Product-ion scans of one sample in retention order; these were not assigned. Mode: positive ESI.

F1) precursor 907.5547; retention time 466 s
[85.101,56] / [467.292,50] / [561.336,44] / [593.334,56] / [816.510,51] / [903.548,46] / [905.561,62] / [905.644,51] / [905.702,44] / [907.549,1000]

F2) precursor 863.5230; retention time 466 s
[141.166,66] / [337.105,68] / [373.325,53] / [496.878,65] / [549.305,70] / [551.325,165] / [861.312,54] / [861.502,58] / [861.631,57] / [863.523,1000]

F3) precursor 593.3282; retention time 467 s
[89.063,151] / [128.061,134] / [186.119,127] / [401.356,154] / [571.318,137] / [590.352,154] / [590.396,184] / [591.350,268] / [591.415,264] / [593.333,1000]

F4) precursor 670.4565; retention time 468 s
[117.090,168] / [233.171,92] / [244.169,120] / [365.131,136] / [659.962,91] / [667.451,106] / [667.511,266] / [667.971,90] / [668.511,231] / [670.459,1000]

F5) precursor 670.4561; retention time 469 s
[117.091,97] / [186.122,74] / [233.176,74] / [659.954,52] / [667.455,42] / [667.512,159] / [667.975,99] / [668.479,81] / [668.518,78] / [670.456,1000]

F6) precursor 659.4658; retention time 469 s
[99.083,263] / [115.077,309] / [117.092,1000] / [175.133,280] / [186.126,614] / [215.145,471] / [233.176,351] / [244.167,397] / [270.709,157] / [621.404,203]

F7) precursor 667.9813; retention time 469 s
[99.081,273] / [175.135,330] / [234.174,304] / [357.259,351] / [365.131,541] / [371.237,237] / [623.432,242] / [659.965,361] / [665.440,1000] / [666.433,325]

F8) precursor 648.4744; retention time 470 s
[117.091,202] / [166.133,50] / [175.133,154] / [233.170,55] / [337.104,1000] / [338.106,143] / [641.394,41]

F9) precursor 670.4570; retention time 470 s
[117.091,175] / [175.134,65] / [197.119,47] / [215.147,97] / [244.166,68] / [365.136,64] / [667.520,109] / [667.980,88] / [668.473,65] / [670.455,1000]

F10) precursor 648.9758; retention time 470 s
[87.044,48] / [117.092,155] / [146.110,44] / [166.128,62] / [175.132,219] / [233.180,49] / [337.105,1000] / [338.106,216] / [647.435,42]

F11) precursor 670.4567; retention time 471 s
[117.090,39] / [175.134,60] / [186.126,46] / [215.146,46] / [244.166,56] / [273.187,70] / [667.505,77] / [667.972,101] / [668.476,85] / [670.457,1000]

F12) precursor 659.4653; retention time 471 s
[81.031,248] / [101.097,191] / [117.091,1000] / [157.105,199] / [175.130,273] / [186.123,373] / [215.144,222] / [244.167,222] / [505.329,203] / [657.474,203]

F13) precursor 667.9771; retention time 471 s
[81.031,256] / [117.092,658] / [175.131,316] / [186.124,282] / [244.166,364] / [325.199,468] / [389.242,196] / [665.438,1000] / [665.492,199] / [667.983,551]

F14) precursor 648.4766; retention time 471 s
[108.086,57] / [115.075,60] / [117.092,142] / [166.130,50] / [175.133,197] / [204.149,62] / [233.177,94] / [337.106,1000] / [338.104,132] / [645.429,45]

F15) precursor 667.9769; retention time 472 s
[117.092,870] / [215.146,688] / [244.166,316] / [273.186,396] / [365.126,400] / [389.250,326] / [665.433,1000] / [665.481,389] / [666.444,793] / [667.973,589]

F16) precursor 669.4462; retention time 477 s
[175.127,102] / [233.179,241] / [325.197,192] / [365.136,189] / [366.144,108] / [617.320,113] / [666.443,199] / [667.439,178] / [667.512,273] / [669.445,1000]

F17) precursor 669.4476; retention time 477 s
[115.077,119] / [243.161,126] / [325.200,134] / [337.103,129] / [365.132,315] / [666.440,270] / [666.517,146] / [666.924,114] / [667.532,109] / [669.448,1000]

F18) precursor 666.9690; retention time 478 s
[164.932,138] / [175.128,138] / [203.152,168] / [272.177,205] / [301.160,142] / [325.197,381] / [357.259,146] / [365.141,287] / [663.465,526] / [665.439,1000]

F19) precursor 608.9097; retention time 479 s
[87.043,766] / [229.114,506] / [255.229,1000] / [278.232,444] / [283.260,951] / [345.121,481] / [594.521,494] / [601.917,519] / [605.885,667] / [608.912,778]

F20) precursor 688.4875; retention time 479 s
[81.029,176] / [101.094,151] / [117.091,1000] / [175.137,196] / [186.124,455] / [233.174,209] / [244.162,190] / [349.266,176] / [479.272,185] / [686.493,303]

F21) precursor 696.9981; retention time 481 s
[101.094,194] / [117.089,382] / [175.133,590] / [186.123,300] / [233.178,350] / [244.167,219] / [687.013,237] / [688.483,304] / [688.995,375] / [696.994,1000]

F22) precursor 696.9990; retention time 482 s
[117.091,825] / [175.131,497] / [233.172,210] / [244.164,371] / [273.184,402] / [302.211,542] / [302.711,231] / [563.372,234] / [693.449,217] / [696.991,1000]

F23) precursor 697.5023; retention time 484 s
[99.080,498] / [117.092,977] / [175.130,809] / [233.170,480] / [244.163,422] / [273.697,320] / [311.294,320] / [688.991,293] / [689.496,591] / [697.510,1000]

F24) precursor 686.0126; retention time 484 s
[81.032,232] / [99.084,180] / [117.093,1000] / [175.134,400] / [186.125,539] / [215.144,496] / [233.173,342] / [244.164,208] / [389.252,331] / [563.379,264]

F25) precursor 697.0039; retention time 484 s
[117.090,537] / [175.132,343] / [244.165,324] / [273.188,380] / [337.105,198] / [447.291,404] / [505.348,306] / [563.385,250] / [688.481,296] / [697.008,1000]

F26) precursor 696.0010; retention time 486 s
[117.091,914] / [175.135,1000] / [214.145,586] / [244.170,693] / [389.262,367] / [505.320,373] / [688.979,453] / [693.456,720] / [693.484,800] / [694.463,493]

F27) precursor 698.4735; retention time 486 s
[99.080,191] / [117.091,231] / [161.198,170] / [215.147,327] / [244.158,216] / [273.188,309] / [695.471,182] / [695.989,225] / [696.552,167] / [698.468,1000]

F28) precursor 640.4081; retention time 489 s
[87.044,259] / [101.056,69] / [200.119,65] / [325.198,288] / [326.198,102] / [337.113,92] / [637.950,295] / [638.428,261] / [638.612,102] / [640.409,1000]

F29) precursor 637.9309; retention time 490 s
[87.043,585] / [117.091,239] / [175.126,234] / [311.294,207] / [325.196,915] / [337.103,333] / [631.453,275] / [634.583,243] / [635.437,491] / [637.926,1000]

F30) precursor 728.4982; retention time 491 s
[117.089,133] / [175.135,77] / [215.142,57] / [724.601,60] / [724.963,66] / [725.494,65] / [726.019,124] / [726.505,76] / [726.539,82] / [728.498,1000]

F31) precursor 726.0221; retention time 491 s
[117.092,390] / [175.133,299] / [215.149,143] / [233.174,255] / [621.325,131] / [723.388,448] / [723.474,198] / [723.601,1000] / [724.467,232] / [726.022,625]

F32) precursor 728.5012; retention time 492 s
[108.087,44] / [117.092,107] / [175.132,85] / [273.189,36] / [291.212,31] / [302.206,47] / [725.518,40] / [726.027,151] / [726.524,147] / [728.500,1000]

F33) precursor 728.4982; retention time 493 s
[117.090,86] / [175.137,51] / [186.124,52] / [233.176,52] / [273.185,49] / [505.339,40] / [725.498,38] / [726.021,135] / [726.527,144] / [728.498,1000]

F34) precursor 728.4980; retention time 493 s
[117.089,52] / [175.135,69] / [244.166,42] / [273.187,39] / [717.501,35] / [718.010,40] / [725.485,28] / [726.017,133] / [726.520,121] / [728.499,1000]

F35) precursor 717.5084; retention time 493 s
[81.031,246] / [117.090,1000] / [175.131,656] / [186.124,634] / [215.145,591] / [233.177,222] / [244.164,307] / [273.185,301] / [561.364,195] / [621.422,195]

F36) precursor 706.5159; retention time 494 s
[115.073,222] / [117.090,583] / [175.134,761] / [204.157,477] / [233.176,426] / [262.195,271] / [291.215,185] / [365.135,1000] / [366.137,167] / [703.621,264]

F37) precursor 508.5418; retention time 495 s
[109.099,30] / [188.107,27] / [256.263,53] / [283.265,25] / [284.294,80] / [371.254,32] / [373.216,29] / [414.271,26] / [505.335,38] / [508.547,1000]

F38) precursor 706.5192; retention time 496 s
[99.082,403] / [108.086,208] / [115.076,308] / [117.089,570] / [175.131,356] / [204.154,195] / [233.176,461] / [365.135,1000] / [366.135,335] / [702.957,201]

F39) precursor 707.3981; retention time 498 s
[115.075,77] / [117.092,227] / [157.121,95] / [175.130,180] / [233.178,80] / [337.104,77] / [365.132,355] / [366.133,80] / [705.476,78] / [707.397,1000]

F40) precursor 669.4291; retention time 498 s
[81.030,62] / [87.043,225] / [200.117,64] / [229.145,66] / [258.162,85] / [325.196,61] / [365.138,97] / [666.949,273] / [667.454,179] / [669.430,1000]

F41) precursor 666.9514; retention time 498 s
[87.044,854] / [117.090,445] / [200.118,424] / [203.128,419] / [325.199,293] / [599.429,492] / [646.429,319] / [663.471,356] / [664.464,744] / [666.950,1000]

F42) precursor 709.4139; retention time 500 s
[117.091,94] / [233.172,54] / [337.105,171] / [338.102,62] / [365.135,319] / [366.140,79] / [653.358,81] / [707.394,449] / [707.478,86] / [709.414,1000]

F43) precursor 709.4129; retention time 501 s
[87.042,40] / [175.133,55] / [337.107,50] / [338.112,49] / [365.139,181] / [366.136,74] / [653.346,68] / [707.401,380] / [707.475,60] / [709.413,1000]

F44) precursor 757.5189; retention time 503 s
[81.031,23] / [117.091,52] / [175.133,41] / [186.126,28] / [273.189,25] / [365.135,42] / [563.371,26] / [755.041,107] / [755.543,118] / [757.521,1000]

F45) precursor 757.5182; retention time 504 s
[117.091,43] / [175.131,48] / [215.146,29] / [244.165,32] / [273.188,33] / [365.133,26] / [563.380,37] / [755.045,197] / [755.543,168] / [757.518,1000]

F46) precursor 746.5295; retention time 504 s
[81.031,308] / [117.091,1000] / [175.133,449] / [186.123,438] / [215.144,502] / [233.174,442] / [244.167,488] / [273.186,335] / [389.249,246] / [744.840,568]

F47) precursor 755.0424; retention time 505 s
[117.093,198] / [175.135,222] / [233.175,141] / [244.162,177] / [273.189,211] / [291.215,135] / [365.134,158] / [505.329,144] / [563.377,307] / [755.043,1000]

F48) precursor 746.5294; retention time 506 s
[81.031,354] / [117.091,1000] / [175.134,673] / [186.123,520] / [215.144,567] / [233.173,363] / [244.166,606] / [273.188,362] / [389.250,353] / [744.846,895]

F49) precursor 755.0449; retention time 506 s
[101.095,123] / [117.090,340] / [215.147,189] / [244.169,189] / [389.252,139] / [447.300,163] / [737.499,154] / [747.042,176] / [753.066,140] / [755.038,1000]

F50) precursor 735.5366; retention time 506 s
[87.043,402] / [99.080,429] / [101.096,434] / [115.074,402] / [117.090,1000] / [175.133,925] / [204.155,499] / [233.173,998] / [262.197,422] / [291.217,434]

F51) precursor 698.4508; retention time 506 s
[87.045,165] / [203.130,69] / [229.140,63] / [258.164,86] / [337.110,42] / [695.976,368] / [696.472,148] / [696.515,57] / [696.889,59] / [698.452,1000]

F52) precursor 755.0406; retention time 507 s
[117.090,439] / [175.132,305] / [215.146,212] / [233.170,197] / [331.229,200] / [365.139,215] / [447.288,211] / [505.326,212] / [621.417,197] / [755.047,1000]

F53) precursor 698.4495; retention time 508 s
[87.044,198] / [200.120,64] / [203.130,28] / [258.167,23] / [337.105,24] / [675.436,48] / [695.540,37] / [695.971,272] / [696.476,157] / [698.450,1000]

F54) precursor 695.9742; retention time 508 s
[87.044,1000] / [117.090,128] / [200.121,153] / [229.142,222] / [287.183,139] / [533.338,108] / [675.453,149] / [693.462,105] / [693.505,171] / [695.977,635]

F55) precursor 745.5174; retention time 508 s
[117.091,649] / [175.132,562] / [186.125,466] / [215.145,556] / [244.168,370] / [389.255,255] / [505.331,263] / [621.420,392] / [679.460,294] / [745.519,1000]

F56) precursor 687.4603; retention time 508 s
[81.031,271] / [87.042,1000] / [175.135,119] / [200.120,282] / [203.125,159] / [204.135,134] / [229.141,121] / [261.172,188] / [684.450,116] / [685.440,219]

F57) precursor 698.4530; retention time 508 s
[87.044,202] / [117.089,27] / [200.121,45] / [258.164,28] / [316.204,30] / [675.454,30] / [695.546,40] / [695.976,322] / [696.476,247] / [698.452,1000]

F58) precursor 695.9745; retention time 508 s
[87.044,430] / [203.124,107] / [261.171,78] / [313.204,86] / [359.207,96] / [365.140,68] / [675.462,73] / [693.496,183] / [693.994,145] / [695.977,1000]

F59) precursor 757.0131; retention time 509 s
[117.092,180] / [175.131,203] / [273.188,176] / [365.139,159] / [445.277,156] / [447.291,224] / [754.028,171] / [754.535,198] / [755.041,531] / [757.015,1000]

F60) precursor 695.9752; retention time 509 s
[81.033,79] / [87.044,637] / [99.077,73] / [203.128,91] / [258.162,135] / [341.202,73] / [537.504,73] / [675.468,109] / [693.463,138] / [695.974,1000]

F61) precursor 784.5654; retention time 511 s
[117.093,263] / [175.138,247] / [233.172,176] / [331.225,181] / [502.265,176] / [780.523,189] / [781.528,176] / [781.583,375] / [782.080,213] / [784.571,1000]

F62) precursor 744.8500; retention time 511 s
[101.098,187] / [175.134,206] / [186.123,174] / [244.167,277] / [438.288,125] / [563.380,133] / [742.500,900] / [742.996,835] / [743.201,212] / [744.848,1000]

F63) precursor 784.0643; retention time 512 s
[117.095,203] / [175.131,318] / [215.144,153] / [233.176,158] / [331.229,151] / [775.550,151] / [780.540,158] / [781.587,297] / [782.088,151] / [784.062,1000]

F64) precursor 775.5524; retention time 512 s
[117.090,1000] / [157.122,322] / [175.135,520] / [186.124,384] / [215.144,569] / [233.174,555] / [244.164,355] / [273.186,406] / [302.212,210] / [447.289,219]

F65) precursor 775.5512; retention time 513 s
[81.031,243] / [117.091,1000] / [175.132,485] / [186.124,550] / [215.146,387] / [233.175,418] / [244.165,653] / [302.208,269] / [563.377,249] / [679.459,254]

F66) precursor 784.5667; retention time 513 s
[117.090,493] / [175.134,551] / [260.236,218] / [273.187,252] / [302.204,152] / [447.294,141] / [505.333,166] / [781.586,248] / [782.577,190] / [784.569,1000]

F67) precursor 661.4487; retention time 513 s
[117.090,93] / [157.121,100] / [175.133,53] / [206.137,38] / [233.076,44] / [233.177,49] / [234.736,49] / [309.278,62] / [659.474,111] / [661.450,1000]

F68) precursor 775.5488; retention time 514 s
[117.090,1000] / [175.132,637] / [186.124,638] / [215.144,550] / [233.176,239] / [244.166,539] / [273.187,302] / [360.252,210] / [389.252,238] / [563.373,292]

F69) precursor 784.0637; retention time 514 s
[87.045,139] / [117.090,277] / [175.133,200] / [215.145,178] / [233.176,173] / [244.168,145] / [447.293,143] / [737.504,141] / [781.587,229] / [784.064,1000]

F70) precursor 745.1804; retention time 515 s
[117.090,116] / [438.283,132] / [621.423,98] / [679.463,100] / [741.988,202] / [742.497,268] / [742.996,156] / [743.194,173] / [743.518,207] / [745.183,1000]

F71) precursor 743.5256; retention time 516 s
[81.034,329] / [99.081,329] / [117.088,694] / [157.124,436] / [175.137,460] / [267.173,404] / [621.421,353] / [679.462,469] / [741.496,546] / [743.528,1000]

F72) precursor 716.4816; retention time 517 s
[81.032,153] / [87.044,1000] / [88.049,151] / [101.094,155] / [200.123,316] / [203.123,244] / [258.165,238] / [287.176,143] / [337.104,163] / [713.516,138]

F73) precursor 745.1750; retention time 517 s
[99.079,135] / [525.853,93] / [563.371,91] / [679.449,91] / [737.506,168] / [742.491,146] / [743.001,85] / [743.202,117] / [743.533,274] / [745.180,1000]

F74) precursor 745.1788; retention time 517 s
[117.090,89] / [325.215,78] / [563.383,89] / [621.421,82] / [737.500,86] / [742.489,87] / [742.989,72] / [743.197,176] / [743.528,259] / [745.182,1000]

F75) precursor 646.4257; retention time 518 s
[99.080,115] / [157.122,128] / [206.139,100] / [235.161,99] / [322.230,80] / [337.102,1000] / [623.429,103] / [643.948,200] / [644.463,219] / [646.429,898]

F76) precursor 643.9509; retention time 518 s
[81.031,432] / [157.124,529] / [264.184,426] / [623.924,465] / [640.405,832] / [640.903,942] / [641.419,594] / [641.473,400] / [641.945,426] / [643.950,1000]

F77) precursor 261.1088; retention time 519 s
[132.014,90] / [166.067,80] / [192.059,64] / [199.068,45] / [238.876,64] / [245.187,72] / [251.902,45] / [259.237,56] / [259.298,56] / [261.112,1000]

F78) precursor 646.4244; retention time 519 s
[99.080,89] / [157.123,65] / [206.144,89] / [235.160,36] / [337.104,874] / [365.138,59] / [643.502,39] / [643.950,156] / [644.452,90] / [646.429,1000]

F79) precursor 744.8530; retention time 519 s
[99.081,80] / [117.092,121] / [175.134,84] / [447.292,79] / [467.312,80] / [505.329,84] / [525.351,113] / [737.503,151] / [743.193,169] / [744.846,1000]

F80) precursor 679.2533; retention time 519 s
[337.103,459] / [338.106,63] / [365.135,1000] / [366.140,282] / [367.147,44] / [677.417,43] / [677.504,55]

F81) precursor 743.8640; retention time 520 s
[117.091,754] / [175.133,470] / [186.123,476] / [215.150,391] / [438.286,661] / [447.293,418] / [563.376,491] / [621.413,494] / [679.461,555] / [743.860,1000]

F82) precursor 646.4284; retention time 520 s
[99.082,87] / [157.120,132] / [233.171,57] / [337.104,1000] / [623.451,106] / [643.444,80] / [643.503,73] / [643.955,270] / [644.449,154] / [646.425,840]

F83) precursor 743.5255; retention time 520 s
[99.081,598] / [117.091,813] / [186.123,434] / [331.225,449] / [496.330,569] / [505.329,453] / [525.354,459] / [563.368,620] / [737.521,478] / [743.526,1000]

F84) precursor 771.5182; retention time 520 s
[117.090,345] / [175.136,156] / [244.168,413] / [505.336,159] / [621.417,176] / [737.512,147] / [769.035,182] / [769.528,151] / [769.565,166] / [771.521,1000]

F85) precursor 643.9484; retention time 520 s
[157.121,417] / [325.202,374] / [326.202,356] / [338.108,380] / [640.417,620] / [640.913,442] / [641.433,840] / [641.942,491] / [642.430,386] / [643.951,1000]

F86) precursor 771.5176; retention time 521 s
[87.043,140] / [117.090,272] / [175.136,204] / [273.192,220] / [337.104,143] / [389.255,132] / [505.337,142] / [769.039,310] / [769.542,324] / [771.518,1000]

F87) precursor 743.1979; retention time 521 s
[101.096,471] / [117.091,441] / [157.119,400] / [186.122,403] / [215.144,432] / [447.298,447] / [621.411,544] / [679.469,547] / [737.524,580] / [743.190,1000]

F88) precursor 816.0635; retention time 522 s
[117.091,166] / [267.180,58] / [337.105,73] / [621.414,50] / [737.505,55] / [813.083,229] / [813.583,168] / [814.085,102] / [814.553,68] / [816.062,1000]

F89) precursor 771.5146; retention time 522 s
[117.092,133] / [159.136,61] / [175.131,64] / [233.174,107] / [244.166,84] / [389.250,101] / [749.020,81] / [769.038,112] / [769.547,195] / [771.519,1000]

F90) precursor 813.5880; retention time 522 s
[87.043,207] / [117.091,339] / [175.133,452] / [215.146,182] / [244.167,362] / [302.211,221] / [337.100,175] / [467.310,180] / [621.420,230] / [813.586,1000]

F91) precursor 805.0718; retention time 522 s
[81.031,255] / [87.043,281] / [115.075,243] / [117.091,1000] / [175.133,350] / [186.126,240] / [215.148,295] / [233.172,581] / [273.180,457] / [302.206,264]

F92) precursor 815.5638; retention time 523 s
[117.089,51] / [175.132,50] / [186.125,34] / [233.174,26] / [505.337,32] / [621.410,26] / [804.567,27] / [813.087,159] / [813.586,165] / [815.563,1000]

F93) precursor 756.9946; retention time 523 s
[81.031,78] / [87.043,287] / [200.120,91] / [337.104,264] / [338.113,98] / [445.225,87] / [733.493,104] / [754.016,261] / [754.516,286] / [756.996,1000]

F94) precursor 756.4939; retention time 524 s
[87.044,205] / [200.121,41] / [203.124,32] / [337.107,163] / [338.110,44] / [445.232,45] / [733.485,74] / [754.017,257] / [754.518,280] / [756.496,1000]

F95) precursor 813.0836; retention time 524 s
[117.091,367] / [175.133,179] / [186.125,146] / [233.177,153] / [273.187,161] / [447.294,279] / [505.328,150] / [563.371,150] / [737.507,164] / [813.088,1000]

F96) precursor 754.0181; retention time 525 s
[81.031,85] / [87.044,799] / [200.123,78] / [258.164,78] / [337.106,326] / [733.487,147] / [733.996,158] / [751.546,267] / [752.036,159] / [754.014,1000]

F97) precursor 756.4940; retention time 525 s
[87.044,160] / [200.121,25] / [203.125,38] / [229.144,27] / [337.106,80] / [365.133,26] / [733.485,29] / [754.019,253] / [754.517,309] / [756.496,1000]

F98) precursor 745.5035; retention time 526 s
[87.044,251] / [101.095,133] / [117.090,152] / [186.125,127] / [273.188,139] / [738.511,96] / [743.199,307] / [743.534,226] / [743.861,120] / [745.513,1000]

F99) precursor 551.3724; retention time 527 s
[103.041,47] / [175.127,45] / [200.123,48] / [213.789,57] / [235.162,50] / [273.197,59] / [282.278,45] / [298.350,82] / [487.310,62] / [551.374,1000]

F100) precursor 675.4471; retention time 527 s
[157.119,67] / [337.104,414] / [365.137,1000] / [366.139,101] / [672.977,127] / [673.469,120] / [675.451,542]

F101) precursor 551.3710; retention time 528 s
[255.158,83] / [282.276,84] / [284.996,79] / [287.195,83] / [296.261,121] / [337.099,100] / [413.322,74] / [445.275,84] / [496.836,90] / [551.371,1000]

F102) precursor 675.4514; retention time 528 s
[264.179,78] / [337.103,505] / [338.112,134] / [365.093,108] / [365.135,1000] / [366.136,157] / [411.270,57] / [672.964,144] / [673.488,98] / [675.452,886]

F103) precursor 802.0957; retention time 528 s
[115.075,501] / [117.091,961] / [175.133,1000] / [186.123,628] / [215.144,503] / [244.166,692] / [273.185,455] / [302.208,468] / [737.503,427] / [800.541,418]

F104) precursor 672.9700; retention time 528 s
[87.042,383] / [157.121,714] / [206.147,587] / [337.103,398] / [669.442,735] / [669.937,1000] / [670.450,867] / [670.866,291] / [670.989,439] / [672.969,1000]

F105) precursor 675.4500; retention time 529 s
[99.082,73] / [137.107,41] / [157.119,51] / [206.138,76] / [337.104,479] / [365.136,1000] / [366.139,111] / [672.973,122] / [673.471,129] / [675.447,536]

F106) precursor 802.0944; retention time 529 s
[115.075,450] / [117.091,1000] / [175.133,851] / [186.124,752] / [215.144,461] / [233.173,486] / [244.166,652] / [273.188,659] / [302.206,468] / [800.532,702]

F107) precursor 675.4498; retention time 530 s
[99.081,45] / [337.070,48] / [337.105,443] / [365.135,1000] / [366.137,93] / [631.412,53] / [672.459,42] / [672.960,140] / [673.475,161] / [675.446,682]

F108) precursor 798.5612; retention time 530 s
[99.079,844] / [117.090,516] / [157.122,599] / [166.127,693] / [233.173,505] / [744.852,1000] / [777.530,781] / [795.554,938] / [796.565,938] / [798.557,708]

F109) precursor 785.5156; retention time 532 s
[87.045,230] / [200.121,60] / [229.144,53] / [233.178,53] / [337.102,47] / [365.134,64] / [762.516,48] / [783.032,365] / [783.538,386] / [785.516,1000]

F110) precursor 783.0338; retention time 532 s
[87.044,1000] / [88.048,172] / [117.092,299] / [203.125,207] / [762.514,312] / [763.014,344] / [779.528,307] / [780.032,172] / [780.553,262] / [783.035,903]

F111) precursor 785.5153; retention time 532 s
[87.044,122] / [117.090,37] / [200.126,50] / [203.128,88] / [287.184,37] / [762.510,37] / [763.011,40] / [783.035,349] / [783.542,406] / [785.515,1000]

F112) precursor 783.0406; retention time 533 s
[87.043,581] / [203.130,151] / [233.170,151] / [445.219,115] / [762.515,324] / [763.517,164] / [779.515,194] / [780.561,431] / [781.065,237] / [783.036,1000]

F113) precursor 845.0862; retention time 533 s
[117.094,44] / [337.104,52] / [366.136,53] / [821.069,43] / [841.243,64] / [842.110,171] / [842.616,175] / [843.115,67] / [843.567,95] / [845.082,1000]

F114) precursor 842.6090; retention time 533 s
[117.090,446] / [175.137,185] / [233.169,151] / [337.098,200] / [365.129,548] / [815.557,185] / [833.592,162] / [834.129,180] / [839.586,244] / [842.611,1000]

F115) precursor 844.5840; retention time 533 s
[117.090,64] / [175.134,61] / [233.173,28] / [337.106,29] / [365.134,42] / [841.221,35] / [841.590,28] / [842.107,221] / [842.602,141] / [844.584,1000]

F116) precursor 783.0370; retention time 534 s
[87.044,1000] / [117.091,187] / [229.142,160] / [704.477,157] / [762.516,456] / [763.008,242] / [779.500,155] / [780.563,335] / [781.066,307] / [783.038,973]

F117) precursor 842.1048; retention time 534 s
[117.090,630] / [175.136,352] / [233.177,321] / [337.106,648] / [365.134,397] / [621.402,211] / [839.592,248] / [839.637,290] / [840.130,196] / [842.108,1000]

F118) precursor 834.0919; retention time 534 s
[99.080,237] / [117.091,1000] / [157.103,288] / [175.133,378] / [215.147,387] / [233.175,681] / [244.164,415] / [291.212,229] / [302.712,331] / [679.463,254]

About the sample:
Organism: Homo sapiens
MS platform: maXis
Preparation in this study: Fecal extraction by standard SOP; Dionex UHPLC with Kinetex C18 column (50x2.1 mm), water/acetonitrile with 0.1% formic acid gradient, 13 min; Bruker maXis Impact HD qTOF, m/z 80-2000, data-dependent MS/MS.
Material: feces
Project: Danone fermentation study
Tags: fecal, fermentation, fermented foods
